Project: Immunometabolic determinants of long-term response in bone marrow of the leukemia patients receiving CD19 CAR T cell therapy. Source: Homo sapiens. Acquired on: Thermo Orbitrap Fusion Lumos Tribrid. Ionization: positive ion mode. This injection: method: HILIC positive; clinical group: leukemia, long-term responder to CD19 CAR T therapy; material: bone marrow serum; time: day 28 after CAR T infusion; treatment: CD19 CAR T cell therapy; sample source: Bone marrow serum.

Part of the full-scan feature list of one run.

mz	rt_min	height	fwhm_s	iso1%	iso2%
84.2853	1.13	1.3e6	4	-	-
780.5518	1.13	1.2e6	4	-	-
240.1805	1.13	7.8e5	6	-	-
84.3968	1.13	5.8e5	2	-	-
744.5884	1.13	5.0e5	2	-	-
781.5544	1.14	9.4e5	3	-	-
744.5524	1.14	6.3e5	5	-	-
772.5839	1.14	6.2e5	3	-	-
239.1007	1.15	7.3e5	5	-	-
398.3264	1.16	9.1e5	2	-	-
488.3422	1.16	8.6e5	5	-	-
325.2220	1.17	1.2e6	6	-	-
298.0852	1.17	5.9e5	5	-	-
430.3008	1.18	1.5e6	7	-	-
568.3392	1.18	1.3e6	3	-	-
474.3274	1.18	7.8e5	6	-	-
231.3524	1.18	7.1e5	3	-	-
281.1955	1.19	1.0e6	8	-	-
544.3395	1.20	1.7e6	3	-	-
267.1803	1.20	1.7e6	9	-	-
372.2589	1.20	1.6e6	5	-	-
416.2854	1.20	1.2e6	4	-	-
311.2064	1.20	1.2e6	6	-	-
305.1606	1.20	8.8e5	9	-	-
460.3111	1.20	5.6e5	9	-	-
328.2330	1.21	1.9e6	6	-	-
551.3944	1.21	6.3e5	5	-	-
580.4156	1.21	4.4e5	4	-	-
478.3472	1.21	3.4e5	3	-	-
316.2119	1.22	1.8e6	10	-	-
238.1438	1.22	1.0e6	75	-	-
284.2066	1.22	6.0e5	4	-	-
283.1750	1.22	4.9e5	3	-	-
126.1365	1.23	7.2e5	17	-	-
356.2642	1.23	6.2e5	2	-	-
573.4085	1.23	5.6e5	4	58	-
247.1671	1.23	3.0e5	4	-	-
602.4288	1.24	7.3e5	4	-	-
675.4763	1.24	5.3e5	5	-	-
544.3875	1.24	5.3e5	6	-	-
624.4418	1.24	4.7e5	5	-	-
89.0597	1.24	2.0e5	6	-	-
193.0948	1.25	1.7e6	11	-	-
595.4216	1.25	5.1e5	4	69	-
701.3366	1.25	4.3e5	6	-	-
485.3563	1.25	3.5e5	4	-	-
631.4486	1.25	2.3e5	3	-	-
104.9923	1.26	6.7e5	8	-	-
217.1044	1.26	3.3e5	6	-	-
668.9691	1.26	3.0e5	3	-	-
126.0958	1.26	1.7e6	12	-	-
502.3580	1.26	5.5e5	5	-	-
254.0591	1.26	4.7e5	7	-	-
384.7718	1.26	4.4e5	4	-	-
279.0935	1.26	3.4e5	10	-	-
401.2938	1.26	2.9e5	4	-	-
646.9566	1.26	2.8e5	3	-	-
199.1693	1.27	8.6e5	3	-	-
181.1587	1.27	7.7e5	3	-	-
96.0808	1.27	4.0e5	11	-	-
238.1904	1.27	3.1e5	3	-	-
383.2636	1.27	2.7e5	4	-	-
148.0967	1.27	2.2e5	6	-	-
415.2121	1.27	1.9e5	3	-	-
566.4001	1.28	5.5e5	7	-	-
515.3679	1.28	4.3e5	11	-	-
172.1098	1.28	3.6e5	7	-	-
74.0964	1.29	1.6e6	13	-	-
581.2393	1.30	1.9e6	4	60	26
325.2221	1.30	1.0e6	5	-	-
295.1080	1.30	7.0e5	3	-	-
546.3840	1.30	5.4e5	5	-	-
402.2701	1.30	3.0e5	6	-	-
342.2485	1.31	1.4e6	5	-	-
444.3168	1.31	1.3e6	5	-	-
91.0541	1.31	1.2e6	4	-	-
558.4595	1.31	9.1e5	6	-	-
594.5076	1.31	6.0e5	4	-	-
617.4334	1.31	5.4e5	11	52	-
537.3790	1.31	5.0e5	6	-	-
719.5010	1.31	4.8e5	5	-	-
171.1378	1.31	4.1e5	5	-	-
308.2793	1.31	4.0e5	8	-	-
301.1185	1.31	3.8e5	5	-	-
596.5237	1.31	3.0e5	3	-	-
639.4469	1.31	2.9e5	3	-	-
251.1855	1.31	2.4e5	7	-	-
126.0818	1.31	2.3e5	3	-	-
177.0910	1.31	2.2e5	3	-	-
592.4933	1.32	1.6e6	4	37	-
533.4561	1.32	1.1e6	5	42	-
551.4664	1.32	1.0e6	5	32	-
301.1048	1.32	8.5e5	5	-	-
313.2739	1.32	8.2e5	4	-	-
486.3452	1.32	5.4e5	6	-	-
235.2029	1.32	5.4e5	5	-	-
128.1069	1.32	4.6e5	14	-	-
668.4681	1.32	4.3e5	6	-	-
588.4136	1.32	3.6e5	6	-	-
590.4771	1.32	3.5e5	3	-	-
305.2686	1.32	3.5e5	26	-	-
419.3886	1.32	3.4e5	5	-	-
541.4636	1.32	3.0e5	3	-	-
255.2319	1.32	2.6e5	5	-	-
457.3672	1.32	2.6e5	6	-	-
338.1585	1.32	2.5e5	6	-	-
102.0913	1.32	2.3e5	8	-	-
389.3414	1.33	1.1e6	9	-	-
293.2113	1.33	5.8e5	9	-	-
619.4904	1.33	4.2e5	5	-	-
712.4954	1.33	4.1e5	5	86	-
741.5153	1.33	2.1e5	5	-	-
573.4509	1.34	1.8e6	6	41	-
561.4864	1.34	1.5e6	8	36	-
591.4615	1.34	1.3e6	5	35	-
475.3779	1.34	9.8e5	7	36	-
547.4356	1.34	8.2e5	3	-	-
179.1430	1.34	8.1e5	7	-	-
404.3605	1.34	6.7e5	6	-	-
555.4412	1.34	5.5e5	6	-	-
147.1168	1.34	5.1e5	6	-	-
165.1274	1.34	5.1e5	5	-	-
293.2478	1.34	4.5e5	7	-	-
97.0648	1.34	4.5e5	13	-	-
265.2163	1.34	4.4e5	7	-	-
536.4306	1.34	4.4e5	4	-	-
153.1274	1.34	4.3e5	6	-	-
151.1117	1.34	4.2e5	7	-	-
243.2106	1.34	3.8e5	5	-	-
235.2422	1.34	3.6e5	5	-	-
97.1012	1.34	3.3e5	3	-	-
597.5075	1.35	2.0e6	6	38	-
81.0698	1.35	1.8e6	4	-	-
467.3728	1.35	1.8e6	5	33	-
433.3674	1.35	1.7e6	3	28	-
109.1012	1.35	1.6e6	5	-	-
449.3626	1.35	1.3e6	6	28	-
80.0494	1.35	1.2e6	6	-	-
415.3571	1.35	1.1e6	3	-	-
126.0858	1.35	1.0e6	15	-	-
105.0698	1.35	9.0e5	9	-	-
493.3885	1.35	9.0e5	6	-	-
401.3417	1.35	8.7e5	5	-	-
463.3780	1.35	7.8e5	5	-	-
119.0855	1.35	7.4e5	5	-	-
549.4512	1.35	7.1e5	7	-	-
431.3520	1.35	6.9e5	5	46	-
590.4109	1.35	6.9e5	4	-	-
421.3679	1.35	6.9e5	5	-	-
135.1168	1.35	6.1e5	5	-	-
126.0986	1.35	5.8e5	5	-	-
608.4884	1.35	5.6e5	5	-	-
193.1587	1.35	5.5e5	6	-	-
163.1481	1.35	5.4e5	10	-	-
617.4748	1.35	5.2e5	6	-	-
123.1168	1.35	5.1e5	9	-	-
377.3413	1.35	5.0e5	6	-	-
589.4458	1.35	4.8e5	5	-	-
451.3781	1.35	4.6e5	5	-	-
531.4406	1.35	4.3e5	5	-	-
175.1482	1.35	4.0e5	7	-	-
571.4921	1.35	4.0e5	4	-	-
173.1324	1.35	3.6e5	6	-	-
93.0699	1.35	3.5e5	8	-	-
508.3995	1.35	3.5e5	5	-	-
375.3260	1.35	2.7e5	2	-	-
207.1744	1.36	1.6e6	3	-	-
261.2213	1.36	1.5e6	4	-	-
488.3426	1.36	1.0e6	5	-	-
121.1012	1.36	7.7e5	5	-	-
133.1012	1.36	6.9e5	7	-	-
161.1325	1.36	6.3e5	9	-	-
567.4614	1.36	6.0e5	5	-	-
107.0855	1.36	5.7e5	7	-	-
421.3313	1.36	5.6e5	7	-	-
417.3366	1.36	5.2e5	5	-	-
123.0804	1.36	5.1e5	51	-	-
439.3417	1.36	4.6e5	5	-	-
197.1900	1.36	4.5e5	4	-	-
259.2056	1.36	3.9e5	6	-	-
139.1117	1.36	3.9e5	5	-	-
305.2476	1.36	3.7e5	2	-	-
441.3579	1.36	3.6e5	5	-	-
149.1325	1.36	3.3e5	5	-	-
508.3582	1.36	3.3e5	8	-	-
191.0702	1.36	2.8e5	3	-	-
167.1432	1.36	2.8e5	4	-	-
447.3827	1.36	2.6e5	3	-	-
295.2270	1.37	1.9e6	6	21	-
610.5037	1.37	1.9e6	5	30	-
465.3572	1.37	1.8e6	4	29	-
223.1694	1.37	1.5e6	7	-	-
225.1851	1.37	1.2e6	3	-	-
447.3469	1.37	1.2e6	7	29	-
189.1638	1.37	1.1e6	4	-	-
258.0907	1.37	7.5e5	5	-	-
559.3916	1.37	6.9e5	3	-	-
209.1537	1.37	5.6e5	9	-	-
433.3309	1.37	5.4e5	9	-	-
457.3240	1.37	5.2e5	5	-	-
571.4348	1.37	5.2e5	3	-	-
246.2300	1.37	5.1e5	6	-	-
369.2479	1.37	4.8e5	3	-	-
530.3720	1.37	4.7e5	5	-	-
106.0651	1.37	4.6e5	9	-	-
378.1698	1.37	4.1e5	51	-	-
583.0761	1.37	4.1e5	4	-	-
461.3624	1.37	3.9e5	5	-	-
291.2321	1.37	3.9e5	6	-	-
569.4767	1.37	3.9e5	2	-	-
375.3619	1.37	3.8e5	5	-	-
137.0960	1.37	3.8e5	10	-	-
484.3996	1.37	3.7e5	3	-	-
387.3259	1.37	3.6e5	4	-	-
137.1325	1.37	3.3e5	6	-	-
385.3097	1.37	3.3e5	2	-	-
155.1065	1.37	3.3e5	5	-	-
322.2954	1.37	3.3e5	30	-	-
125.0962	1.37	3.3e5	4	-	-
584.4886	1.37	3.2e5	3	-	-
364.1302	1.37	3.1e5	5	-	-
485.4002	1.37	2.8e5	3	-	-
529.7055	1.37	2.2e5	4	-	-
267.1803	1.38	1.6e6	5	-	-
463.3418	1.38	1.4e6	3	21	-
491.3727	1.38	1.2e6	6	39	-
501.3940	1.38	1.1e6	6	26	-
580.5008	1.38	1.1e6	6	-	-
495.4042	1.38	1.0e6	7	-	-
477.3935	1.38	9.5e5	8	-	-
419.3522	1.38	8.4e5	6	-	-
535.3994	1.38	8.2e5	7	-	-
473.3626	1.38	6.4e5	7	-	-
505.4248	1.38	6.3e5	11	-	-
284.2067	1.38	6.1e5	3	-	-
445.3311	1.38	5.4e5	5	-	-
400.2541	1.38	5.1e5	59	-	-
654.4526	1.38	4.9e5	2	-	-
429.3366	1.38	4.9e5	7	-	-
419.3159	1.38	4.6e5	6	-	-
581.4055	1.38	4.6e5	3	-	-
437.3260	1.38	4.5e5	6	-	-
482.3838	1.38	4.3e5	3	-	-
489.3575	1.38	4.2e5	4	-	-
459.3837	1.38	3.8e5	6	-	-
407.3161	1.38	3.8e5	3	-	-
195.1380	1.38	3.8e5	7	-	-
403.3213	1.38	3.3e5	6	-	-
593.0803	1.38	3.2e5	4	-	-
251.2369	1.38	3.2e5	3	-	-
503.4094	1.39	2.0e6	5	25	-
537.4144	1.39	1.1e6	7	37	-
445.1775	1.39	8.5e5	56	-	-
517.3882	1.39	8.5e5	8	44	-
479.3368	1.39	8.1e5	5	-	-
266.1657	1.39	7.0e5	14	-	-
511.3990	1.39	4.9e5	9	-	-
328.1098	1.39	4.9e5	11	-	-
461.3260	1.39	4.8e5	5	-	-
205.1588	1.39	4.4e5	6	-	-
634.4364	1.39	4.4e5	3	-	-
499.3785	1.39	4.2e5	5	-	-
494.3916	1.39	4.2e5	6	-	-
451.3416	1.39	4.0e5	4	-	-
131.0855	1.39	3.9e5	6	-	-
509.3830	1.39	3.4e5	7	-	-
428.3032	1.39	3.2e5	4	-	-
390.3453	1.39	2.7e5	6	-	-
191.1433	1.39	2.6e5	4	-	-
450.3168	1.40	1.3e6	3	46	-
501.3506	1.40	1.2e6	3	-	-
532.3690	1.40	1.1e6	3	-	-
556.4572	1.40	6.6e5	4	-	-
552.3848	1.40	6.5e5	2	-	-
352.3210	1.40	6.4e5	17	-	-
356.1680	1.40	4.8e5	12	-	-
241.1798	1.40	4.4e5	7	-	-
147.0804	1.40	4.2e5	59	-	-
166.0975	1.40	4.1e5	9	-	-
393.2998	1.40	3.6e5	6	-	-
586.5035	1.40	3.6e5	5	-	-
311.1858	1.40	3.6e5	5	-	-
416.2643	1.40	3.3e5	11	-	-
498.3789	1.40	3.3e5	7	-	-
313.2372	1.40	3.2e5	7	-	-
347.2943	1.40	3.1e5	3	-	-
319.2629	1.40	2.6e5	5	-	-
505.3512	1.40	2.4e5	3	-	-
539.4304	1.41	1.8e6	5	36	-
130.0651	1.41	1.5e6	7	-	-
472.3295	1.41	1.4e6	2	-	-
379.2842	1.41	1.1e6	4	-	-
574.3988	1.41	7.9e5	2	-	-
169.1223	1.41	5.2e5	5	-	-
603.4197	1.41	4.9e5	5	-	-
483.3675	1.41	4.8e5	4	-	-
221.1537	1.41	4.8e5	13	-	-
481.3516	1.41	3.8e5	9	-	-
261.1600	1.41	3.6e5	11	-	-
561.4122	1.41	3.1e5	9	-	-
575.2560	1.41	3.1e5	12	-	-
311.2066	1.42	1.8e6	3	-	-
523.4344	1.42	1.6e6	5	27	-
545.3768	1.42	1.5e6	2	-	-
294.1338	1.42	1.3e6	61	-	-
596.4114	1.42	9.7e5	2	-	-
541.4458	1.42	8.8e5	3	-	-
421.2957	1.42	8.0e5	2	-	-
554.4413	1.42	6.1e5	5	-	-
487.3991	1.42	5.5e5	3	-	-
166.0498	1.42	5.4e5	4	-	-
733.5099	1.42	3.7e5	7	-	-
248.1283	1.42	3.6e5	12	-	-
607.7541	1.42	3.2e5	3	-	-
407.3523	1.42	3.2e5	2	-	-
506.2749	1.42	2.9e5	4	-	-
391.2845	1.42	2.9e5	11	-	-
239.1643	1.42	2.8e5	5	-	-
247.0883	1.42	2.5e5	10	-	-
377.2683	1.42	2.4e5	5	-	-
329.2330	1.43	2.0e6	3	26	-
107.0491	1.43	1.5e6	11	-	-
443.3094	1.43	1.4e6	2	-	-
581.2394	1.43	1.1e6	2	46	-
567.3902	1.43	6.2e5	3	-	-
315.1341	1.43	5.9e5	6	-	-
112.0757	1.43	5.4e5	160	-	-
104.1069	1.43	3.8e5	3	-	-
114.0662	1.43	3.2e5	13	-	-
518.3536	1.43	1.9e6	2	-	-
311.2220	1.43	9.6e5	2	-	-
284.1156	1.43	7.6e5	3	-	-
416.2281	1.43	6.3e5	3	-	-
392.1256	1.43	4.3e5	7	-	-
664.4540	1.43	4.1e5	11	-	-
330.2642	1.43	2.8e5	10	-	-
308.0801	1.43	2.4e5	7	-	-
487.3359	1.44	8.5e5	3	-	-
436.3006	1.44	5.2e5	2	-	-
80.0495	1.45	1.7e6	2	-	-
270.1913	1.45	7.1e5	2	-	-
108.0807	1.45	7.0e5	4	-	-
96.0808	1.45	5.8e5	3	-	-
663.4537	1.45	5.7e5	8	-	-
82.0652	1.45	3.9e5	3	-	-
461.2070	1.45	1.8e5	42	-	-
178.2905	1.46	1.9e6	4	-	-
127.0883	1.46	1.6e6	3	-	-
460.3116	1.46	1.5e6	3	-	-
100.0756	1.46	1.2e6	15	-	-
79.0416	1.46	9.9e5	3	-	-
172.1097	1.46	7.9e5	3	-	-
458.3142	1.46	5.4e5	2	-	-
407.2796	1.46	2.2e5	10	-	-
314.2175	1.47	1.5e6	4	-	-
297.1909	1.47	1.2e6	3	-	-
124.0758	1.47	4.7e5	5	-	-
531.3622	1.47	3.5e5	4	-	-
346.2224	1.48	4.5e5	19	-	-
205.1337	1.48	3.8e5	2	-	-
161.1325	1.48	2.5e5	3	-	-
267.0835	1.48	2.3e5	10	-	-
504.3379	1.49	6.3e5	3	-	-
156.1384	1.49	2.6e5	5	-	-
480.3268	1.49	2.5e5	4	-	-
362.1572	1.49	2.3e5	5	-	-
226.1803	1.50	1.9e6	10	-	-
244.1908	1.50	1.3e6	9	-	-
485.3834	1.50	2.5e5	7	-	-
191.1431	1.50	2.5e5	14	-	-
109.0760	1.50	1.9e5	3	-	-
358.2435	1.51	1.3e6	3	18	-
264.1760	1.51	2.8e5	6	-	-
300.2897	1.51	2.8e5	4	-	-
177.0910	1.51	2.4e5	38	-	-
341.2173	1.51	2.3e5	3	-	-
147.0634	1.51	2.2e5	12	-	-
381.1708	1.51	1.9e5	29	-	-
287.1102	1.51	1.9e5	11	-	-
198.1488	1.51	1.8e5	10	-	-
437.3263	1.52	2.3e5	9	-	-
533.3832	1.52	2.0e5	3	-	-
163.1481	1.52	1.9e5	16	-	-
102.1277	1.53	1.1e6	28	-	-
219.0765	1.53	9.7e5	14	-	-
264.1429	1.53	3.2e5	5	-	-
548.3649	1.53	2.3e5	6	-	-
733.5565	1.53	1.9e5	22	-	-
74.0964	1.54	1.8e6	6	-	-
124.0869	1.54	1.8e6	25	-	-
114.0913	1.54	1.6e6	11	-	-
148.0393	1.54	9.8e5	9	-	-
201.0440	1.54	7.4e5	3	-	-
79.0212	1.54	4.6e5	3	-	-
242.2115	1.54	2.0e5	6	-	-
371.2273	1.54	1.8e5	3	-	-
402.2698	1.55	6.4e5	4	-	-
581.2393	1.55	5.2e5	6	-	-
482.4051	1.55	2.0e5	34	-	-
296.1208	1.55	1.9e5	7	-	-
